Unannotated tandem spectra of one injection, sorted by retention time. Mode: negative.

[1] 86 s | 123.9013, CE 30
m/z  Intensity (%)
79.9564  1
123.9013  100

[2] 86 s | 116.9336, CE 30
m/z  Intensity (%)
71.0492  4
99.9249  29
116.9333  100

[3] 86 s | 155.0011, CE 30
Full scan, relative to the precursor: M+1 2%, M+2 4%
m/z  Intensity (%)
59.0128  100

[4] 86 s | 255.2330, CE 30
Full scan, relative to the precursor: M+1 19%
m/z  Intensity (%)
154.9467  6
172.9575  6
194.9398  1
236.8962  1
255.2333  100

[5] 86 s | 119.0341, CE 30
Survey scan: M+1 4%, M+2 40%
m/z  Intensity (%)
51.9678  27
59.0128  54
61.9876  30
79.9564  100
104.0360  27

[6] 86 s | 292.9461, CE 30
m/z  Intensity (%)
232.9248  15
274.8813  100

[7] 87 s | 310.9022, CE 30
m/z  Intensity (%)
232.9247  2
274.8812  100
292.8918  60

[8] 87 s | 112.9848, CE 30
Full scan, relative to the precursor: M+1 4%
m/z  Intensity (%)
68.9947  100
81.9522  2
112.9847  9

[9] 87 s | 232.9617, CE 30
m/z  Intensity (%)
96.9592  23
154.9468  4
171.9501  3
172.9578  32
214.9140  100

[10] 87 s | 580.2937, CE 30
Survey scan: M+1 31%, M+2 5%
m/z  Intensity (%)
498.2903  100

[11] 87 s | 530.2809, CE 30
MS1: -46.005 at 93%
m/z  Intensity (%)
61.9874  1
69.9074  1
78.9580  1
99.0957  1
110.9603  1
111.1400  1
122.9749  10
125.0156  1
135.0048  1
161.2016  1
411.3671  1
530.2811  100

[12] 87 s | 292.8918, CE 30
m/z  Intensity (%)
232.9248  15
274.8814  100
292.8920  23

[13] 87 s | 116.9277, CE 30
m/z  Intensity (%)
71.0493  2
99.9249  10
116.9277  100

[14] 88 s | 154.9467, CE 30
m/z  Intensity (%)
59.0129  100
154.9467  23

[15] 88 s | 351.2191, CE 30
m/z  Intensity (%)
61.9874  3
96.9593  1
116.9278  2
254.9072  1
255.2334  47
257.0215  1
269.2131  1
269.2495  2
271.0615  13
274.8813  6
290.8419  2
292.8924  4
308.8525  2
314.8739  2
332.8448  5
351.2185  100

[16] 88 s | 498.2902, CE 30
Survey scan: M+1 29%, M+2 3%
m/z  Intensity (%)
498.2905  100

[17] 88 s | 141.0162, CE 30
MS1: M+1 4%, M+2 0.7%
m/z  Intensity (%)
52.0090  3
59.0128  100
62.0673  3
80.9643  90
104.9908  3
113.0211  3
141.0200  17

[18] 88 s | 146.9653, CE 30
m/z  Intensity (%)
57.9747  12
61.9558  3
61.9874  100

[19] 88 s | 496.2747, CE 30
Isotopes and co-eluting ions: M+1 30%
m/z  Intensity (%)
413.8243  1
496.2749  100

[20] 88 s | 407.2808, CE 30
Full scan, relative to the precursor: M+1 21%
m/z  Intensity (%)
406.7497  1
407.2809  100

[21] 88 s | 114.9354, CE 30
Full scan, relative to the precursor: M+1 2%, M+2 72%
m/z  Intensity (%)
97.9305  1
114.9355  100

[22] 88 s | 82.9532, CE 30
m/z  Intensity (%)
66.9583  4
82.9533  100

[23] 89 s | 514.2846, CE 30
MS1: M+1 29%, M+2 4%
m/z  Intensity (%)
227.0266  1
514.2853  100

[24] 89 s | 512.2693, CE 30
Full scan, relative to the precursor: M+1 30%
m/z  Intensity (%)
511.5165  1
512.2695  100

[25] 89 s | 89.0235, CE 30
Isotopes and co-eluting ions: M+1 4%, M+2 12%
m/z  Intensity (%)
62.0027  1
66.9396  1
71.0128  2
87.0078  2
89.0235  100

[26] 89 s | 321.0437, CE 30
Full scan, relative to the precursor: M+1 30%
m/z  Intensity (%)
61.9874  20
79.9564  21
89.9313  14
124.0066  56
187.1200  15
196.9029  13
215.2654  12
242.0907  100

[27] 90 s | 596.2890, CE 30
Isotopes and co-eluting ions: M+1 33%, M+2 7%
m/z  Intensity (%)
498.2889  4
514.2849  100
536.2680  3

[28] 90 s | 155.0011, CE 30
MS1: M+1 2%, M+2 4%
m/z  Intensity (%)
59.0128  100
136.9361  2

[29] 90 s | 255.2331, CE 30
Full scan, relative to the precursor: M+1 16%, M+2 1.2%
m/z  Intensity (%)
154.9468  6
172.9575  6
194.9398  1
236.8963  1
255.2333  100

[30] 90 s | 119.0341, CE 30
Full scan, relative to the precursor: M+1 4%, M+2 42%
m/z  Intensity (%)
59.0129  30
61.9874  40
68.9110  27
79.0963  30
79.9563  100
89.9610  31
101.9233  29

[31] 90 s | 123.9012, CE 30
m/z  Intensity (%)
79.9565  1
123.9013  100

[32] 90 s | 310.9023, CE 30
m/z  Intensity (%)
274.8813  100
292.8918  59

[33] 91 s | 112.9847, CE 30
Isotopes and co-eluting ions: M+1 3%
m/z  Intensity (%)
68.9947  100
95.9514  3
112.9846  9

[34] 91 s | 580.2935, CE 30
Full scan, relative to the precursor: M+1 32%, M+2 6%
m/z  Intensity (%)
498.2900  100

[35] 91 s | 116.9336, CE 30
m/z  Intensity (%)
71.0493  7
99.9249  31
116.9335  100

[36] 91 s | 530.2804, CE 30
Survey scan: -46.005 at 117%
m/z  Intensity (%)
57.0454  1
61.9873  1
73.8762  1
107.0443  1
121.1149  1
122.9749  10
189.8200  1
190.1202  1
224.1746  1
268.3231  1
277.1182  1
505.3342  1
506.2906  1
530.2807  100

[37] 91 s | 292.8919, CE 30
m/z  Intensity (%)
232.9247  13
274.8812  100
292.8918  24

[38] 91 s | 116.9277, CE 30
m/z  Intensity (%)
71.0492  3
99.9249  11
116.9278  100

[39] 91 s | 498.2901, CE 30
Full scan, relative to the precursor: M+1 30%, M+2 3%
m/z  Intensity (%)
498.2904  100

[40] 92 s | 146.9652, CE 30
m/z  Intensity (%)
57.9746  8
61.9873  100
146.9653  2

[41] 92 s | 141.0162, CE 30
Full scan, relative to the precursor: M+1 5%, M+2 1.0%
m/z  Intensity (%)
59.0128  100
80.9642  54
115.9547  4
141.0199  15

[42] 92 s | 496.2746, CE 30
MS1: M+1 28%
m/z  Intensity (%)
61.9873  1
413.8252  1
414.8299  1
435.8061  1
496.2746  100

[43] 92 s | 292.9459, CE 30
m/z  Intensity (%)
232.9247  14
274.8812  100

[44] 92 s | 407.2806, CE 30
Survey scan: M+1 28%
m/z  Intensity (%)
407.2808  100

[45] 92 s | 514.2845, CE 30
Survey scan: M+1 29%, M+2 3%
m/z  Intensity (%)
514.2851  100

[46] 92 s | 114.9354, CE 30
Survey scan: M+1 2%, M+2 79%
m/z  Intensity (%)
97.9305  1
114.9354  100

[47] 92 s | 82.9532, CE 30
m/z  Intensity (%)
66.9582  4
82.9532  100

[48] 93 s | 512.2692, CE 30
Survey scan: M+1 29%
m/z  Intensity (%)
512.2695  100

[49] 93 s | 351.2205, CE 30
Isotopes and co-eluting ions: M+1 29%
m/z  Intensity (%)
59.0128  1
61.9874  3
96.9591  1
255.2331  63
257.0213  1
269.2131  1
269.2490  3
271.0611  13
271.0979  1
274.8807  6
292.8923  6
308.8527  3
314.8744  2
332.8454  5
333.2073  2
351.2183  100

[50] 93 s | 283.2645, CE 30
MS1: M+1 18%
m/z  Intensity (%)
200.0018  1
201.0051  1
203.0011  1
283.2646  100

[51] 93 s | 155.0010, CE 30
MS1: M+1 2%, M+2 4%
m/z  Intensity (%)
59.0128  100
136.9361  2

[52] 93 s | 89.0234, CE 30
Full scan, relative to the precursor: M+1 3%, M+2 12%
m/z  Intensity (%)
52.0505  1
62.0026  1
71.0128  1
76.8901  1
87.0078  2
89.0235  100

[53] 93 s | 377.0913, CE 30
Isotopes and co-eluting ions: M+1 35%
m/z  Intensity (%)
61.9873  94
96.9592  29
124.0067  31
194.9397  6
232.9240  7
233.9241  6
261.9067  7
274.8813  100
275.8800  9
277.8768  21
292.8920  82
293.1786  6
295.8881  16
298.1167  30
314.8743  36
317.8697  37
334.1751  7
360.1479  19

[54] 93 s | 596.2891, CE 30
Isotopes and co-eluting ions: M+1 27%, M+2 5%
m/z  Intensity (%)
498.2896  5
514.2852  100
536.2685  3

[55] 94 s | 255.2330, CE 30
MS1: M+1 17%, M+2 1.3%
m/z  Intensity (%)
154.9468  5
172.9574  5
194.9400  1
236.8959  1
255.2333  100

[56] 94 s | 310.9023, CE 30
m/z  Intensity (%)
232.9249  3
274.8813  100
292.8919  57

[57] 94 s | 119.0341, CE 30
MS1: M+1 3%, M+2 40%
m/z  Intensity (%)
50.9272  26
79.9564  100
101.9233  54

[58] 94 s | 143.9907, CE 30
m/z  Intensity (%)
61.9874  100
77.0381  4
132.9428  4

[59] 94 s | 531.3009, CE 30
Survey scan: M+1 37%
m/z  Intensity (%)
122.9749  1
226.9330  1
531.3011  100

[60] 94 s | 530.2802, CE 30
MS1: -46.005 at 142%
m/z  Intensity (%)
61.9873  1
93.1056  1
98.0163  1
122.9748  9
158.1890  1
163.0379  1
216.0402  1
221.9901  1
226.9451  1
240.2939  1
468.7767  1
530.2805  100

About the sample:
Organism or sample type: Mus musculus
Mass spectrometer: Thermo Q Exactive HF-X Orbitrap
Extract: acetonitrile/methanol/water 4/4/2
Treatment: fed (control)
Material: Liver
Genotype: wild type
Method: HILIC negative mode
Dataset: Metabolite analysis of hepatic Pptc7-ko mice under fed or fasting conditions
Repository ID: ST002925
